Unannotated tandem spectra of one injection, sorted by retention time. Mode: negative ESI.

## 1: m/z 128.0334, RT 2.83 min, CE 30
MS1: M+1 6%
73.028 1 / 82.028 1 / 85.028 6 / 101.022 2 / 128.033 100

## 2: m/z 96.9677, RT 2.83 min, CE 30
78.957 100 / 96.968 19

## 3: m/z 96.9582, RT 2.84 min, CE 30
78.957 100 / 96.958 39

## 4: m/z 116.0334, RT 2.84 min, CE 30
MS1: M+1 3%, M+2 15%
73.028 100 / 99.007 10

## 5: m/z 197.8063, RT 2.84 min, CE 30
61.987 11 / 103.918 22 / 122.892 6 / 123.900 6 / 130.086 8 / 141.911 15 / 153.898 10 / 154.903 2 / 155.106 2 / 160.840 34 / 162.837 90 / 169.906 4 / 197.806 100

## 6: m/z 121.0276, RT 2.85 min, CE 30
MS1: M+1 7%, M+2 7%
61.986 1 / 66.033 1 / 93.033 1 / 94.028 20 / 108.020 1 / 121.028 100

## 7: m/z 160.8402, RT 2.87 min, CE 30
59.012 6 / 61.986 1 / 71.012 2 / 72.991 1 / 73.028 5 / 81.033 1 / 83.012 1 / 85.028 6 / 87.007 1 / 89.023 2 / 99.043 1 / 103.918 2 / 104.926 1 / 113.022 1 / 118.028 1 / 131.033 4 / 134.045 1 / 143.863 4 / 160.840 100

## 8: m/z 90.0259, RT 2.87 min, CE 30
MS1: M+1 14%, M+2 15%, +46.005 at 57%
60.991 7 / 61.995 7 / 62.996 2 / 70.087 2 / 88.010 2 / 90.026 100

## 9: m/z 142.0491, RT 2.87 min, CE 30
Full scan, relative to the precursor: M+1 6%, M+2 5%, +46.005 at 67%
71.930 5 / 83.026 5 / 99.043 9 / 114.054 7 / 142.049 100

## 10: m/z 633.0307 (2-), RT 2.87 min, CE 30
96.968 9 / 158.924 18 / 176.934 9 / 272.956 21 / 282.037 18 / 323.027 7 / 326.041 13 / 328.057 14 / 362.004 12 / 384.983 39 / 402.993 14 / 413.907 16 / 415.921 9 / 456.912 49 / 457.915 7 / 458.913 10 / 474.922 23 / 606.072 100 / 607.075 20 / 658.983 54 / 659.988 42 / 660.988 9

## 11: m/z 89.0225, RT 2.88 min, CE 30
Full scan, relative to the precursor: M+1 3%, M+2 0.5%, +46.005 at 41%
60.991 21 / 71.012 3 / 87.007 1 / 89.023 100

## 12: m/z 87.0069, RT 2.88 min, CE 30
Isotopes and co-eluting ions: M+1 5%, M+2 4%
50.275 1 / 51.925 2 / 59.012 3 / 63.759 2 / 87.007 100

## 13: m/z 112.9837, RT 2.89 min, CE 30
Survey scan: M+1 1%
57.033 2 / 68.994 100 / 69.033 16 / 85.028 12 / 86.023 2 / 112.983 7

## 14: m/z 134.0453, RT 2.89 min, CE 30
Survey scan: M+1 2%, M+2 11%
65.013 2 / 92.024 100 / 107.034 6 / 134.045 32

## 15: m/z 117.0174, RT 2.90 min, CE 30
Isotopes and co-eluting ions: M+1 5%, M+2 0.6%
73.028 100 / 74.031 4 / 99.007 9 / 117.017 25

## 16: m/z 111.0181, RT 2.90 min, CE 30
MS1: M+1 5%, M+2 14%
55.017 1 / 67.017 1 / 67.028 1 / 68.012 1 / 68.024 1 / 78.957 1 / 83.012 1 / 83.048 1 / 111.018 100

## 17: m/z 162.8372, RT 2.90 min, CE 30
61.987 2 / 93.033 1 / 103.918 1 / 106.026 1 / 119.048 2 / 120.044 2 / 121.050 2 / 136.038 2 / 147.029 1 / 149.033 1 / 162.837 100

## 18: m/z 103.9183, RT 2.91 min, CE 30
50.038 1 / 59.012 5 / 71.041 1 / 72.991 12 / 75.007 14 / 87.923 2 / 103.918 100

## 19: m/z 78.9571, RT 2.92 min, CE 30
63.961 2 / 78.957 100

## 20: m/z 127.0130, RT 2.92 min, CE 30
63.972 4 / 82.028 24 / 84.044 9 / 86.023 5 / 127.013 100

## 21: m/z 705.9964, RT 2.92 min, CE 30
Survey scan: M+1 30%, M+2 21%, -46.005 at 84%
78.957 6 / 111.018 2 / 230.853 8 / 248.864 9 / 262.915 7 / 272.865 7 / 273.861 2 / 302.876 5 / 344.885 8 / 395.897 5 / 413.907 32 / 438.906 4 / 456.913 100 / 457.915 5 / 474.923 43 / 475.938 4 / 488.904 7 / 659.990 42 / 660.992 7

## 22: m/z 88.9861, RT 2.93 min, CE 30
59.012 5 / 60.991 100 / 71.012 16 / 87.007 6 / 88.986 46

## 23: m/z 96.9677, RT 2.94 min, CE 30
78.957 100 / 96.968 19

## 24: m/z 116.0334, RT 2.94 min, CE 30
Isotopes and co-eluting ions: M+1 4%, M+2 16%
73.028 100 / 99.007 9

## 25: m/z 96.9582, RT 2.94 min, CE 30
78.957 100 / 96.958 40

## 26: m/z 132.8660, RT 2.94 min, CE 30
71.012 2 / 92.023 3 / 107.034 17 / 115.002 5 / 115.919 1 / 132.866 100

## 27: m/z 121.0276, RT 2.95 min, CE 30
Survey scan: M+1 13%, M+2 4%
61.986 1 / 66.033 1 / 94.028 20 / 108.020 1 / 121.028 100

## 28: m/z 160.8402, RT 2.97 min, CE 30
59.012 6 / 61.986 1 / 71.012 3 / 73.028 6 / 75.007 1 / 83.012 1 / 85.028 6 / 87.007 1 / 89.022 2 / 103.918 2 / 113.023 2 / 118.028 1 / 131.033 5 / 143.863 4 / 160.840 100

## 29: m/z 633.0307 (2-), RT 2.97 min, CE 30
96.968 7 / 158.924 21 / 176.934 10 / 272.956 22 / 282.037 22 / 323.027 9 / 326.042 15 / 328.057 14 / 362.003 12 / 384.983 40 / 402.993 15 / 413.907 19 / 456.912 51 / 457.915 7 / 458.913 10 / 474.923 27 / 606.072 100 / 607.075 22 / 658.983 55 / 659.989 38 / 660.990 9 / 661.994 6

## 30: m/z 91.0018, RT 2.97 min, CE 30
60.991 75 / 62.996 74 / 65.013 100 / 70.086 84

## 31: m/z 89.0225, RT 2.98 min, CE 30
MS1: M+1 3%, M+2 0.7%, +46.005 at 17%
60.991 20 / 71.012 4 / 87.007 1 / 89.023 100

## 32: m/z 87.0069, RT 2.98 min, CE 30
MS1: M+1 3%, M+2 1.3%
58.968 1 / 60.084 1 / 87.007 100

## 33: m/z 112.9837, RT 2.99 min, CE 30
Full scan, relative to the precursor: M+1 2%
57.033 2 / 68.994 100 / 69.033 19 / 85.028 10 / 112.984 6

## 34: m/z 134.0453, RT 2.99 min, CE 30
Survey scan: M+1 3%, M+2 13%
92.024 100 / 107.034 12 / 134.045 68

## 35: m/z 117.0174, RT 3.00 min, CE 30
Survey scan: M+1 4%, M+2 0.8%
73.028 100 / 74.031 4 / 99.007 10 / 117.017 24

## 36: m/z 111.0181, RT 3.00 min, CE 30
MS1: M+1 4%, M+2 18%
55.017 1 / 67.028 1 / 68.012 1 / 78.957 1 / 84.007 1 / 111.018 100

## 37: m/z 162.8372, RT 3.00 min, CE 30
61.987 3 / 89.924 1 / 93.032 2 / 101.022 1 / 103.918 1 / 119.048 4 / 120.044 2 / 121.039 1 / 136.039 2 / 145.861 1 / 162.837 100

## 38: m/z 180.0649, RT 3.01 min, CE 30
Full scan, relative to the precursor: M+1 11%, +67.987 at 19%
59.012 1 / 72.007 19 / 74.023 3 / 87.923 1 / 92.918 32 / 93.033 16 / 94.028 1 / 103.918 9 / 106.041 2 / 107.048 1 / 119.048 28 / 123.945 2 / 135.911 3 / 136.075 3 / 136.908 21 / 163.038 57 / 164.042 4 / 180.065 100

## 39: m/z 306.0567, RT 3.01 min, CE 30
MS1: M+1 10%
61.987 94 / 74.023 7 / 78.957 82 / 86.023 4 / 92.927 10 / 96.968 27 / 99.055 5 / 111.018 78 / 118.898 3 / 128.033 24 / 143.044 45 / 146.044 4 / 153.065 3 / 160.006 12 / 176.994 22 / 177.033 4 / 179.045 9 / 195.005 100 / 210.087 8 / 222.006 6 / 254.077 10 / 272.088 13

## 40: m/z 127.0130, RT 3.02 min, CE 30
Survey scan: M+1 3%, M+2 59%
69.016 24 / 82.028 21 / 83.048 7 / 84.044 8 / 90.009 4 / 100.039 4 / 127.013 100

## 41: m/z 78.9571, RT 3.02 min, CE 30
63.961 2 / 78.957 100

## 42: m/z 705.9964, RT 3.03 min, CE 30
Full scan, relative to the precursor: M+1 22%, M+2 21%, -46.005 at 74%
78.957 7 / 158.923 3 / 230.854 11 / 248.864 12 / 255.850 3 / 262.916 7 / 272.865 9 / 273.862 2 / 344.886 9 / 395.898 5 / 413.907 39 / 414.909 3 / 431.915 3 / 438.905 3 / 456.913 100 / 457.915 8 / 474.923 48 / 475.937 3 / 488.901 7 / 659.881 2 / 659.991 50 / 660.992 5

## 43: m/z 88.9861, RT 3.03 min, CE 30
60.991 100 / 71.012 17 / 87.007 4 / 88.986 61

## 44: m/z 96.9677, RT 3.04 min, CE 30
78.957 100 / 96.968 18

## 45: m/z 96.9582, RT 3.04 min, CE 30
78.957 100 / 96.958 41

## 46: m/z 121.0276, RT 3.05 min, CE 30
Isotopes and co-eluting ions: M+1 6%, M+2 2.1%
61.987 1 / 66.033 1 / 94.028 20 / 108.020 1 / 121.028 100

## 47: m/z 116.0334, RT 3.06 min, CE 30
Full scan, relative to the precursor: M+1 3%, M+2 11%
73.028 100 / 99.007 10

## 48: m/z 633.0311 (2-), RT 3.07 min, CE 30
96.968 8 / 158.924 22 / 176.934 8 / 248.864 6 / 272.956 25 / 282.037 24 / 323.027 8 / 326.041 16 / 328.057 11 / 362.003 12 / 384.983 43 / 402.993 14 / 413.906 22 / 415.919 7 / 456.912 52 / 458.914 11 / 474.923 27 / 606.072 100 / 607.074 21 / 658.983 48 / 659.990 40 / 660.992 9

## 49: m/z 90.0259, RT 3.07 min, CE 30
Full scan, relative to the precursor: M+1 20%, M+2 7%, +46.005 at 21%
60.991 6 / 61.995 8 / 72.016 2 / 88.010 2 / 90.026 100

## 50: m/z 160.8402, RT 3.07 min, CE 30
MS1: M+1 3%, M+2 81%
57.033 1 / 59.012 8 / 61.986 2 / 68.082 3 / 71.012 5 / 72.991 1 / 73.028 9 / 75.007 1 / 81.033 2 / 83.012 2 / 85.028 10 / 87.007 2 / 89.023 3 / 97.028 1 / 99.043 1 / 103.919 2 / 104.926 1 / 113.022 2 / 118.028 1 / 131.033 7 / 143.864 4 / 160.840 100

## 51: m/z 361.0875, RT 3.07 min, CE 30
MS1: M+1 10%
78.957 100 / 96.968 10 / 117.018 7 / 150.040 4 / 211.000 17 / 333.111 3

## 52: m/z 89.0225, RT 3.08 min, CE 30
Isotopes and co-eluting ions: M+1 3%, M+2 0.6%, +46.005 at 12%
60.991 17 / 71.012 3 / 87.007 2 / 89.023 100

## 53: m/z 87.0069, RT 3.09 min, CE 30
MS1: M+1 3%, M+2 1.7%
59.012 3 / 67.700 2 / 79.558 2 / 87.007 100

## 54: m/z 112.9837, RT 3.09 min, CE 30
68.994 100 / 69.033 19 / 71.012 2 / 85.028 12 / 112.984 6

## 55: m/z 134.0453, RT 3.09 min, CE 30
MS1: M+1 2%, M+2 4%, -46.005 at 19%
65.013 2 / 92.024 90 / 107.034 17 / 134.045 100

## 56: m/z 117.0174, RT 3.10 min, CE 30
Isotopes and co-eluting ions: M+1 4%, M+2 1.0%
73.028 100 / 74.031 3 / 99.007 10 / 117.017 25

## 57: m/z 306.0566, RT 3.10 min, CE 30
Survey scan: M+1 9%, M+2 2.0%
61.987 100 / 78.957 8 / 96.968 3 / 111.018 7 / 128.033 6 / 143.044 9 / 160.006 2 / 176.995 2 / 195.005 10 / 254.078 3 / 272.090 2

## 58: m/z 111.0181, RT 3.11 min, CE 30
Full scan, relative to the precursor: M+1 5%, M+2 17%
55.974 1 / 59.012 1 / 60.987 1 / 67.017 1 / 68.012 2 / 68.024 1 / 78.957 1 / 83.012 1 / 111.018 100

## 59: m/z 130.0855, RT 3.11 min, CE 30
59.012 2 / 61.987 2 / 69.033 3 / 85.028 3 / 85.064 3 / 86.059 5 / 87.043 31 / 88.039 100 / 89.042 3 / 112.038 3 / 113.022 4 / 130.085 62

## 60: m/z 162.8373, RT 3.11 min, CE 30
61.987 3 / 71.040 1 / 93.033 2 / 119.048 6 / 120.044 2 / 121.039 1 / 133.014 2 / 135.044 1 / 136.039 3 / 162.837 100

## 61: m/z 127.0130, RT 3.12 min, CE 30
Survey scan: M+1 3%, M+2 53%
82.028 19 / 83.048 5 / 84.043 8 / 85.028 4 / 88.084 4 / 127.013 100

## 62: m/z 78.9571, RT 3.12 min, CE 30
63.961 2 / 78.957 100

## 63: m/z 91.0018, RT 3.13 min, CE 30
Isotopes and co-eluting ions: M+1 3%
62.996 67 / 65.013 100 / 69.974 39

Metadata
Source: Homo sapiens
Method: negative mode, HSS T3 reversed phase
Treatment: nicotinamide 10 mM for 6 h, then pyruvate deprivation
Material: colorectal cancer cells
Strain: RKO
Genotype: SIRT3 knockdown (shSIRT3)
Time: 72 h pyruvate deprivation
Data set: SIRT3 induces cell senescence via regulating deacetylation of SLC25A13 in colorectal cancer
